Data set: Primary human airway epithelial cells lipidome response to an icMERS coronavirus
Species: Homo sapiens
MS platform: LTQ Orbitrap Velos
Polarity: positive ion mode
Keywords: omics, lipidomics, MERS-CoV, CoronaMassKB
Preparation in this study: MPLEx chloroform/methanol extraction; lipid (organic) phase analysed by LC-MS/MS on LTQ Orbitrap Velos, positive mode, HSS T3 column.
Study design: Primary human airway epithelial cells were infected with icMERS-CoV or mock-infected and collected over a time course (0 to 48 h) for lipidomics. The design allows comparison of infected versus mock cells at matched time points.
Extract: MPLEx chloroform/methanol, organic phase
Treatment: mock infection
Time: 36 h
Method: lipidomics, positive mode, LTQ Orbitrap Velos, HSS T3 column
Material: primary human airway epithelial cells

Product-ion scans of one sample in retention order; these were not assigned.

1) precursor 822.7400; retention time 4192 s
  (521.6033 29)
  (522.6094 98)
  (523.5787 98)
  (524.5178 4)
  (547.5990 4)
  (548.6185 16)
  (549.6443 41)
  (550.6131 89)
  (551.6075 100)
  (552.6451 2)
  (575.6499 15)
  (576.6473 60)
  (577.6170 85)
  (578.6049 4)
  (579.6392 3)
  (603.6156 3)
  (604.6659 12)
  (605.6626 18)
  (787.8749 2)
  (805.7917 65)

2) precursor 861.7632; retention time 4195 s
  (525.4962 7)
  (533.6616 5)
  (550.5450 7)
  (551.6541 10)
  (552.6559 4)
  (560.6564 10)
  (561.6394 15)
  (562.6483 29)
  (563.7500 20)
  (564.7213 24)
  (574.7184 9)
  (575.7039 21)
  (576.7109 23)
  (577.6643 15)
  (578.6310 9)
  (587.8276 5)
  (588.6497 8)
  (589.6963 11)
  (590.6164 17)
  (591.7557 13)
  (592.7559 5)
  (603.6342 10)
  (604.6836 13)
  (606.6314 6)
  (616.9635 5)
  (619.6161 4)
  (675.8691 5)
  (676.8558 10)
  (801.8700 12)
  (802.7487 5)
  (803.8181 6)
  (805.8755 5)
  (827.0402 12)
  (843.2920 15)
  (844.0300 48)
  (844.9929 100)

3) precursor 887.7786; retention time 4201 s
  (549.5858 10)
  (563.6747 13)
  (575.7936 5)
  (576.7756 6)
  (578.5776 7)
  (587.6448 12)
  (588.6733 8)
  (589.7024 15)
  (590.6879 12)
  (601.0652 6)
  (602.7034 10)
  (603.6829 5)
  (605.7409 6)
  (606.7065 5)
  (613.6345 5)
  (615.6151 10)
  (616.7139 8)
  (631.5923 13)
  (633.6514 7)
  (635.6713 10)
  (651.8401 5)
  (702.8207 5)
  (800.6715 5)
  (802.6635 6)
  (813.8759 5)
  (827.8396 39)
  (832.0288 6)
  (842.0239 9)
  (844.5691 5)
  (851.9948 12)
  (853.1886 14)
  (857.9938 6)
  (859.8489 6)
  (869.4241 42)
  (870.0388 69)
  (870.8685 100)

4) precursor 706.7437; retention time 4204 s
  (167.1082 2)
  (184.0761 5)
  (632.8356 4)
  (648.8127 3)
  (653.8060 11)
  (670.7444 4)
  (671.8230 100)
  (687.9988 3)
  (688.8389 15)
  (689.8140 37)

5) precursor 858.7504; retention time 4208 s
  (339.3383 2)
  (521.6093 3)
  (533.5965 2)
  (535.5962 27)
  (547.5894 4)
  (549.6207 45)
  (559.5878 32)
  (561.6027 26)
  (563.6526 36)
  (573.6097 24)
  (575.6425 14)
  (577.6871 3)
  (585.6307 8)
  (587.6290 27)
  (589.6255 100)
  (590.5846 3)
  (599.6415 7)
  (601.6388 12)
  (602.6675 2)
  (603.6478 29)
  (613.6593 6)
  (615.6619 5)
  (617.6904 2)
  (823.8604 14)
  (841.2284 11)
  (841.8833 68)
  (842.5059 3)

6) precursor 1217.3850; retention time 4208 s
  (248.9382 6)
  (265.1002 5)
  (281.1001 34)
  (283.0840 9)
  (295.1195 47)
  (296.2263 26)
  (297.1886 25)
  (369.1283 100)
  (370.2405 24)
  (371.2259 30)
  (563.1569 8)
  (581.8595 5)
  (590.5525 5)
  (604.5314 5)
  (612.6274 6)
  (614.9791 5)
  (630.6368 9)
  (633.6927 6)
  (636.8170 9)
  (637.7395 19)
  (642.6624 5)
  (652.8099 9)
  (655.6240 10)
  (656.6660 12)
  (657.5408 16)
  (658.7452 13)
  (683.5615 5)
  (978.0505 6)
  (1044.5238 6)
  (1088.7490 5)
  (1107.3901 8)
  (1111.3724 10)
  (1140.6469 5)
  (1159.1404 5)
  (1200.3364 21)
  (1201.4255 24)

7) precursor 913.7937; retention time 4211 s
  (565.6765 12)
  (566.6565 13)
  (574.8162 6)
  (575.6526 5)
  (580.5774 6)
  (587.8506 5)
  (590.8145 5)
  (594.9536 8)
  (601.7563 6)
  (603.3722 5)
  (615.3740 8)
  (617.7677 7)
  (630.7426 8)
  (631.7098 10)
  (642.7182 7)
  (646.0774 5)
  (648.8882 7)
  (659.7191 5)
  (661.5743 5)
  (681.6660 5)
  (712.7949 5)
  (772.8093 5)
  (828.8331 5)
  (837.9185 4)
  (850.5670 7)
  (852.3926 5)
  (853.8383 24)
  (855.8821 16)
  (857.0414 5)
  (866.7034 8)
  (868.0293 7)
  (878.1040 8)
  (880.9792 9)
  (895.1501 37)
  (896.0979 100)
  (896.9570 52)

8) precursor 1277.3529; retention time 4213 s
  (265.0198 8)
  (267.1325 20)
  (268.0002 5)
  (281.1234 34)
  (282.0950 14)
  (283.1314 7)
  (325.1676 6)
  (327.1834 14)
  (341.0961 36)
  (342.1272 12)
  (343.0976 8)
  (355.1046 100)
  (356.0753 39)
  (357.0914 34)
  (369.2090 6)
  (415.2010 4)
  (416.1207 6)
  (417.2054 5)
  (428.6617 8)
  (429.2715 64)
  (430.1373 31)
  (431.1106 52)
  (503.2390 45)
  (504.2272 30)
  (505.2935 14)
  (578.3971 4)
  (618.7784 5)
  (651.1194 6)
  (801.2761 7)
  (993.9072 5)
  (1023.0986 8)
  (1243.7603 11)
  (1245.4020 13)
  (1246.4482 4)
  (1260.5358 5)
  (1261.3264 9)

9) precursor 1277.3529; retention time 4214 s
  (267.1065 4)
  (268.0692 3)
  (281.0952 40)
  (282.0691 17)
  (282.7557 4)
  (325.0461 11)
  (326.1820 11)
  (327.0552 6)
  (341.1332 53)
  (342.0661 13)
  (355.0909 100)
  (356.1473 41)
  (356.7863 4)
  (369.2217 7)
  (415.1824 6)
  (429.2010 98)
  (430.1717 36)
  (430.9903 4)
  (503.1715 51)
  (504.1828 36)
  (577.2412 11)
  (578.2617 8)
  (579.9429 5)
  (797.8182 3)
  (800.3918 3)
  (948.0791 4)
  (967.3820 3)
  (1038.4490 4)
  (1218.4686 6)
  (1231.4941 4)
  (1242.9888 3)
  (1243.9865 11)
  (1244.6201 9)
  (1259.4216 6)
  (1260.5509 6)
  (1268.9613 4)

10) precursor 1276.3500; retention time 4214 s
  (267.1060 7)
  (281.0530 37)
  (295.1823 4)
  (325.0658 9)
  (327.0153 4)
  (341.0264 35)
  (355.1230 100)
  (356.0612 2)
  (359.1728 3)
  (369.1521 6)
  (415.0586 6)
  (429.1248 98)
  (429.9916 2)
  (503.1545 54)
  (577.1763 9)
  (615.7678 2)
  (725.0598 2)
  (1021.1771 6)
  (1037.3612 2)
  (1241.2413 2)
  (1242.4142 5)
  (1243.4008 5)
  (1258.1891 6)
  (1259.3827 9)

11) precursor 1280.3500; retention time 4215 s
  (267.0357 18)
  (269.1235 13)
  (281.0363 40)
  (282.1332 27)
  (283.0443 17)
  (324.9622 14)
  (325.9645 12)
  (327.1016 17)
  (329.0493 12)
  (341.0689 35)
  (342.0434 24)
  (343.0116 39)
  (344.0585 14)
  (355.0876 100)
  (356.0379 92)
  (357.1468 92)
  (358.1447 26)
  (372.1934 11)
  (415.1486 9)
  (429.2109 89)
  (430.1115 87)
  (431.2312 97)
  (432.0543 22)
  (433.0276 17)
  (503.2231 38)
  (504.1493 57)
  (505.1630 60)
  (506.2405 23)
  (507.1867 24)
  (579.3148 11)
  (669.5879 14)
  (1025.6808 15)
  (1026.7952 11)
  (1218.5029 14)
  (1262.4518 33)
  (1263.4635 26)

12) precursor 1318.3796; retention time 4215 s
  (394.8463 11)
  (573.7850 11)
  (577.6431 10)
  (661.6777 7)
  (671.9406 10)
  (679.8058 9)
  (680.8733 12)
  (681.7295 9)
  (689.6525 8)
  (695.9869 7)
  (697.7825 7)
  (713.8519 11)
  (719.0013 23)
  (726.3116 9)
  (728.8182 7)
  (730.8478 9)
  (731.8486 25)
  (735.6116 20)
  (741.9230 14)
  (745.4316 19)
  (759.5905 9)
  (928.7961 23)
  (953.9670 13)
  (981.2538 12)
  (1029.0245 15)
  (1091.3231 15)
  (1190.3074 12)
  (1245.9723 9)
  (1248.4888 7)
  (1275.3408 8)
  (1282.6764 13)
  (1284.6039 16)
  (1289.4062 20)
  (1301.3434 100)
  (1302.3834 51)
  (1303.1367 13)

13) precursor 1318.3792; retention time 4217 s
  (514.5322 40)
  (515.4581 45)
  (548.1101 46)
  (575.0846 40)
  (586.9368 41)
  (625.8859 37)
  (637.8444 31)
  (657.6222 63)
  (658.7571 28)
  (690.8446 27)
  (703.7074 33)
  (714.9237 26)
  (715.7532 42)
  (731.7792 100)
  (733.8728 32)
  (734.8901 39)
  (741.7169 54)
  (742.7884 38)
  (768.5332 37)
  (916.0287 35)
  (922.8447 27)
  (1000.0874 38)
  (1042.3027 35)
  (1129.9741 29)
  (1176.9736 45)
  (1183.2657 42)
  (1205.7898 77)
  (1217.6373 60)
  (1232.0598 31)
  (1260.3550 34)
  (1275.0552 64)
  (1283.3241 43)
  (1289.3569 28)
  (1300.4581 73)
  (1301.3699 32)
  (1309.0649 69)

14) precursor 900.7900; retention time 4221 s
  (574.5994 4)
  (575.6078 6)
  (576.6172 7)
  (577.6196 7)
  (599.6235 6)
  (600.6179 18)
  (601.6463 28)
  (602.6321 31)
  (603.6388 32)
  (604.6328 3)
  (605.7157 3)
  (627.6481 2)
  (628.6737 7)
  (629.6526 8)
  (865.9183 9)
  (882.9213 13)
  (883.9071 100)

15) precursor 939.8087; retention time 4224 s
  (577.7977 3)
  (602.8997 3)
  (616.6394 4)
  (618.7466 3)
  (633.7983 5)
  (639.5383 4)
  (640.6630 5)
  (641.7280 3)
  (647.7335 3)
  (648.7083 3)
  (657.8364 4)
  (658.5951 6)
  (684.8492 3)
  (687.1992 5)
  (694.8221 3)
  (820.8572 3)
  (838.0006 4)
  (850.0365 4)
  (852.0653 4)
  (854.7605 14)
  (876.9323 6)
  (879.2089 4)
  (879.9283 16)
  (880.7716 3)
  (881.9130 11)
  (882.9868 5)
  (883.8789 5)
  (893.1986 3)
  (894.0511 5)
  (895.9534 3)
  (897.0834 4)
  (903.3859 3)
  (904.0503 6)
  (904.9979 5)
  (921.9824 100)
  (922.9565 29)

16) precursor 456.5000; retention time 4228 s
  (300.3253 27)
  (301.3291 100)
  (302.3322 88)
  (329.3602 5)
  (330.3633 6)

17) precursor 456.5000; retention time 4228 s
  (301.3522 100)
  (302.3206 91)
  (303.0112 6)

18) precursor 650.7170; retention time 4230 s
  (125.0449 2)
  (153.1561 4)
  (282.2980 3)
  (295.3274 2)
  (296.3397 3)
  (300.3144 34)
  (310.3567 8)
  (338.4197 5)
  (352.3907 6)
  (356.4153 32)
  (367.4000 8)
  (368.3575 12)
  (370.3913 17)
  (398.3684 2)
  (590.7941 2)
  (615.7440 2)
  (632.7245 41)
  (633.7460 100)

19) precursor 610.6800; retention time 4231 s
  (591.9586 100)
  (592.9115 6)

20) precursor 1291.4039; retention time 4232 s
  (281.0749 43)
  (282.1215 12)
  (295.1531 55)
  (296.1118 11)
  (297.1957 17)
  (300.0923 8)
  (369.2944 100)
  (370.2195 43)
  (371.1169 20)
  (666.5626 5)
  (679.6248 7)
  (681.8438 7)
  (682.5795 10)
  (683.8177 10)
  (689.7051 10)
  (705.7104 5)
  (731.8087 6)
  (756.0363 6)
  (758.2467 8)
  (907.9762 6)
  (1019.9948 5)
  (1040.4182 9)
  (1045.6689 6)
  (1069.3185 7)
  (1093.1835 8)
  (1128.4089 8)
  (1132.0300 9)
  (1203.8245 8)
  (1212.1581 10)
  (1214.7440 4)
  (1230.4640 13)
  (1232.6508 10)
  (1248.1061 5)
  (1256.3940 5)
  (1274.4612 23)
  (1275.4423 15)

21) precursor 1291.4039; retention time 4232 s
  (265.0171 6)
  (266.1208 7)
  (281.0653 44)
  (295.1270 49)
  (369.1215 100)
  (370.0969 23)
  (444.1892 13)
  (569.6404 6)
  (577.2549 6)
  (581.8083 6)
  (626.9453 6)
  (662.9775 6)
  (681.7968 10)
  (688.6935 10)
  (702.8124 8)
  (713.7709 6)
  (788.3083 12)
  (831.2504 11)
  (905.5481 6)
  (935.9410 7)
  (979.1901 14)
  (995.0759 9)
  (1027.3180 5)
  (1135.2637 7)
  (1138.0768 6)
  (1205.0468 6)
  (1230.5081 6)
  (1232.4528 8)
  (1235.3065 8)
  (1244.1980 8)
  (1245.5161 8)
  (1246.2994 11)
  (1256.9912 14)
  (1259.7776 5)
  (1273.3541 28)
  (1274.3199 8)

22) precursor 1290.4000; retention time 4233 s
  (281.0187 23)
  (295.0627 65)
  (369.1262 100)
  (468.5092 9)
  (591.3308 12)
  (629.7122 12)
  (631.8199 9)
  (650.7745 6)
  (680.4570 6)
  (682.5165 8)
  (683.7822 5)
  (685.5452 12)
  (686.6783 25)
  (688.5736 6)
  (692.7588 5)
  (704.9791 5)
  (706.5928 6)
  (713.6071 6)
  (725.6758 6)
  (728.8442 6)
  (730.2594 10)
  (740.6700 7)
  (887.2195 6)
  (928.8684 5)
  (935.8613 6)
  (952.0853 7)
  (990.7634 8)
  (1049.9585 5)
  (1130.0103 7)
  (1146.2056 5)
  (1187.5408 5)
  (1203.7223 5)
  (1231.0162 11)
  (1245.6239 5)
  (1272.6404 24)
  (1273.5087 21)

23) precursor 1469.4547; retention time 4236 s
  (355.2122 77)
  (369.1456 36)
  (370.2829 32)
  (401.2090 57)
  (429.2348 100)
  (430.2894 54)
  (445.2075 84)
  (447.1802 27)
  (474.3794 52)
  (503.3222 28)
  (505.2337 57)
  (633.8545 29)
  (783.0293 39)
  (810.6277 33)
  (853.2141 44)
  (861.2249 96)
  (863.2010 66)
  (865.7975 61)
  (867.9581 87)
  (895.6982 53)
  (935.0483 30)
  (1067.3953 30)
  (1109.2220 37)
  (1123.0510 29)
  (1215.5316 34)
  (1270.4723 73)
  (1275.4244 29)
  (1312.4000 30)
  (1328.4912 33)
  (1376.7378 28)
  (1395.6672 30)
  (1409.8544 39)
  (1410.4681 31)
  (1424.6522 38)
  (1452.7078 99)
  (1453.6543 27)

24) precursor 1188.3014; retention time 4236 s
  (268.2999 3)
  (296.3310 15)
  (300.3221 2)
  (324.3625 6)
  (352.3929 12)
  (562.6318 5)
  (580.6389 100)
  (590.6606 6)
  (608.6693 100)

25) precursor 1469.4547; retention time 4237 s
  (325.1794 37)
  (331.0848 25)
  (340.9753 63)
  (355.1409 64)
  (356.2847 75)
  (369.3668 100)
  (371.2026 35)
  (415.1859 32)
  (429.1274 99)
  (430.1377 50)
  (503.2606 32)
  (504.2184 52)
  (538.4325 35)
  (577.5730 38)
  (762.7994 46)
  (815.2550 27)
  (861.1255 28)
  (865.3324 29)
  (866.6570 64)
  (867.9248 24)
  (869.8042 31)
  (875.6737 39)
  (894.8275 58)
  (907.8440 39)
  (1112.3733 36)
  (1168.4625 27)
  (1235.8701 35)
  (1288.8778 28)
  (1321.7656 33)
  (1393.5765 27)
  (1418.3206 31)
  (1423.6914 68)
  (1429.5933 28)
  (1451.6013 53)
  (1452.6315 39)
  (1461.7360 61)

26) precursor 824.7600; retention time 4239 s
  (523.6465 28)
  (524.6135 98)
  (525.5746 97)
  (526.2026 3)
  (549.6339 23)
  (550.6486 84)
  (551.6018 100)
  (552.5956 18)
  (553.6185 19)
  (577.6805 18)
  (578.6591 68)
  (579.6377 98)
  (580.5646 3)
  (806.7537 3)
  (807.8638 35)

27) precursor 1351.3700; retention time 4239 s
  (281.0876 17)
  (282.0256 17)
  (283.0760 8)
  (295.1286 8)
  (325.1138 13)
  (326.1752 6)
  (327.0111 11)
  (341.0655 44)
  (342.0528 3)
  (343.0821 17)
  (355.1163 100)
  (356.1622 25)
  (357.2058 17)
  (415.0763 6)
  (429.1189 90)
  (430.2031 57)
  (431.1803 29)
  (502.5219 4)
  (503.2745 34)
  (504.3273 18)
  (505.2713 9)
  (577.2777 9)
  (578.2257 4)
  (748.9867 6)
  (835.7073 3)
  (873.9767 5)
  (1095.8403 4)
  (1097.4951 5)
  (1112.5142 4)
  (1292.0227 3)
  (1293.5157 4)
  (1317.4471 5)
  (1318.3506 5)
  (1319.4208 16)
  (1335.3802 6)
  (1342.9282 6)

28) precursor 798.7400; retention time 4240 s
  (496.5677 3)
  (523.5874 30)
  (524.5800 98)
  (525.5242 100)
  (526.1923 5)
  (551.6033 16)
  (552.5967 56)
  (553.5752 76)

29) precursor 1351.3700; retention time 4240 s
  (280.9843 25)
  (281.9908 4)
  (325.0388 8)
  (325.9824 4)
  (327.0202 8)
  (341.0575 44)
  (341.9855 11)
  (355.0659 85)
  (356.0941 33)
  (358.9111 5)
  (414.9356 5)
  (416.1047 12)
  (429.0867 100)
  (430.0700 41)
  (446.1766 3)
  (503.1474 35)
  (504.1458 28)
  (577.1501 7)
  (578.4204 5)
  (726.0181 3)
  (737.7196 4)
  (764.7075 3)
  (789.8066 2)
  (790.9027 3)
  (842.8893 2)
  (872.1569 3)
  (874.2683 3)
  (964.3779 2)
  (1038.3269 6)
  (1096.4683 3)
  (1295.9988 3)
  (1316.7280 3)
  (1317.8970 8)
  (1318.5215 11)
  (1333.3728 5)
  (1334.2975 4)

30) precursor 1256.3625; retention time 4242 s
  (374.4287 10)
  (507.5259 10)
  (608.9640 37)
  (634.6912 15)
  (643.6251 15)
  (648.8920 100)
  (651.6023 15)
  (652.5942 17)
  (653.7032 32)
  (667.9689 25)
  (668.5997 13)
  (669.7445 78)
  (671.7234 12)
  (672.6691 30)
  (694.7178 25)
  (695.8077 11)
  (697.7004 25)
  (698.8745 14)
  (745.7496 11)
  (875.9630 26)
  (889.7358 20)
  (893.6246 10)
  (918.2574 14)
  (1006.2413 16)
  (1054.2448 16)
  (1062.1565 11)
  (1088.1190 14)
  (1090.2537 13)
  (1135.7463 10)
  (1158.2603 10)
  (1168.2744 12)
  (1169.1727 12)
  (1182.2501 11)
  (1184.9988 10)
  (1224.2520 10)
  (1238.5245 41)

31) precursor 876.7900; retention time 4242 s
  (575.6547 28)
  (576.6183 94)
  (577.5931 100)
  (578.5350 4)
  (603.6666 10)
  (604.6298 37)
  (605.6483 49)
  (859.0999 4)
  (859.9064 44)

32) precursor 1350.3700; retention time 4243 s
  (281.1198 21)
  (295.2904 3)
  (325.0672 11)
  (327.0156 8)
  (341.1126 50)
  (341.9517 4)
  (355.1662 100)
  (356.0015 5)
  (369.2093 6)
  (401.0089 3)
  (415.0952 8)
  (429.1485 100)
  (503.2506 38)
  (608.7404 2)
  (651.0389 4)
  (691.0527 2)
  (725.6180 2)
  (747.7885 4)
  (773.8124 3)
  (963.5707 4)
  (1021.7173 3)
  (1075.1376 3)
  (1095.2098 9)
  (1101.0344 3)
  (1306.4990 3)
  (1317.1018 10)
  (1318.0052 3)
  (1331.3240 8)
  (1332.5155 8)

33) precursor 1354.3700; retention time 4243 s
  (281.1847 51)
  (282.1310 28)
  (283.0377 10)
  (325.0529 12)
  (327.1475 24)
  (328.0394 9)
  (341.0736 53)
  (342.0484 34)
  (343.2122 18)
  (355.0764 81)
  (356.1517 78)
  (357.2011 56)
  (358.1526 38)
  (360.2292 7)
  (369.1982 9)
  (417.1512 13)
  (429.2336 82)
  (430.1929 100)
  (431.1707 75)
  (432.1925 31)
  (433.2499 21)
  (503.1865 27)
  (504.2747 46)
  (505.2056 69)
  (564.2463 7)
  (578.1854 7)
  (725.7762 15)
  (750.7366 7)
  (751.9185 12)
  (753.7590 8)
  (1098.7653 7)
  (1294.3237 9)
  (1321.4362 15)
  (1336.6969 29)
  (1337.8439 8)
  (1345.9725 12)

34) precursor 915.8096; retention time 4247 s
  (575.5794 8)
  (576.6658 13)
  (577.6936 12)
  (578.5787 9)
  (590.7095 5)
  (591.6824 10)
  (604.5002 9)
  (605.6816 6)
  (606.6541 7)
  (614.6841 8)
  (615.6811 24)
  (616.7091 23)
  (617.6719 11)
  (618.7487 11)
  (628.8298 4)
  (629.8234 6)
  (630.6831 8)
  (631.6179 6)
  (632.8363 10)
  (633.7516 6)
  (642.7057 4)
  (643.7495 6)
  (644.7612 14)
  (709.6759 9)
  (797.9492 5)
  (802.8800 4)
  (841.9412 5)
  (856.2134 6)
  (858.0803 4)
  (859.1975 6)
  (859.9398 7)
  (868.9949 7)
  (881.0410 7)
  (897.2697 18)
  (898.1276 54)
  (899.0098 100)

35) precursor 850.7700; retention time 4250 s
  (524.6351 2)
  (549.6342 29)
  (550.6250 94)
  (551.6064 100)
  (552.5530 8)
  (553.6509 5)
  (575.6331 12)
  (576.6314 45)
  (577.6499 69)
  (578.6385 65)
  (579.6342 75)
  (580.5435 2)
  (603.6320 5)
  (604.6703 18)
  (605.6486 25)
  (815.9058 2)
  (833.2062 3)
  (833.8710 38)
  (834.5085 2)

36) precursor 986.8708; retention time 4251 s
  (309.3486 4)
  (434.4998 4)
  (549.7708 4)
  (575.5736 7)
  (604.8103 5)
  (611.4985 4)
  (613.6738 5)
  (635.7538 6)
  (663.0411 8)
  (665.5104 4)
  (687.7970 18)
  (747.6824 5)
  (827.7616 5)
  (842.3058 5)
  (843.0380 5)
  (866.2371 7)
  (881.9868 8)
  (889.0691 6)
  (900.1483 6)
  (907.8966 7)
  (908.8802 8)
  (926.3484 4)
  (927.0040 12)
  (928.5823 19)
  (929.2080 9)
  (930.0632 6)
  (941.0964 8)
  (942.3876 6)
  (944.0632 6)
  (950.2543 10)
  (951.2811 15)
  (952.2028 14)
  (958.0682 6)
  (968.3029 37)
  (969.2357 100)
  (970.1455 66)

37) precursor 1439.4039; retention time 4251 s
  (612.5070 22)
  (631.7704 26)
  (708.9591 30)
  (817.7350 28)
  (825.8682 30)
  (828.1108 46)
  (828.9919 23)
  (836.7615 47)
  (837.7606 23)
  (850.5299 38)
  (851.8615 75)
  (852.7716 100)
  (854.8850 17)
  (864.9172 68)
  (866.2002 36)
  (936.0376 27)
  (987.1324 19)
  (1003.8643 17)
  (1082.6985 29)
  (1083.4983 27)
  (1155.1329 21)
  (1163.7750 22)
  (1190.3485 17)
  (1195.2256 33)
  (1202.0476 17)
  (1224.5748 17)
  (1265.6719 25)
  (1298.6311 21)
  (1301.3921 28)
  (1304.4954 24)
  (1337.7463 24)
  (1347.4788 21)
  (1381.7614 18)
  (1383.4866 16)
  (1403.9985 41)
  (1421.6855 47)

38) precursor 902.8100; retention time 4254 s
  (575.6489 5)
  (576.6190 13)
  (577.6094 15)
  (578.6815 4)
  (579.6532 4)
  (601.6538 22)
  (602.6614 80)
  (603.6519 94)
  (604.6464 48)
  (605.6449 52)
  (629.7083 4)
  (630.6630 10)
  (631.6683 14)
  (867.9166 14)
  (885.2277 9)
  (885.9552 100)

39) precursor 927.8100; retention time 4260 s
  (339.3667 3)
  (576.6229 3)
  (601.6716 15)
  (602.6666 25)
  (603.6682 21)
  (604.6674 34)
  (605.6805 9)
  (606.6824 6)
  (627.6910 27)
  (628.6731 49)
  (629.6773 16)
  (630.6700 26)
  (655.6818 3)
  (656.7186 6)
  (892.9250 10)
  (909.9690 14)
  (910.9415 100)
  (911.9080 2)

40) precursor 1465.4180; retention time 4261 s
  (549.5599 22)
  (717.1848 19)
  (718.6895 14)
  (764.7170 14)
  (824.9675 20)
  (837.8601 60)
  (839.0461 25)
  (846.7865 16)
  (849.2560 17)
  (852.8209 30)
  (856.7699 15)
  (862.0144 16)
  (863.6716 77)
  (873.7506 15)
  (877.7839 75)
  (880.5636 58)
  (881.5935 25)
  (907.0986 15)
  (1085.4023 19)
  (1128.2051 31)
  (1130.0171 31)
  (1156.1846 30)
  (1215.2085 19)
  (1226.3043 29)
  (1258.6281 15)
  (1294.4384 15)
  (1336.3975 26)
  (1398.3119 26)
  (1400.6554 14)
  (1401.9829 26)
  (1418.6101 17)
  (1428.0797 21)
  (1432.8807 31)
  (1439.3190 21)
  (1448.4431 100)
  (1449.7974 64)
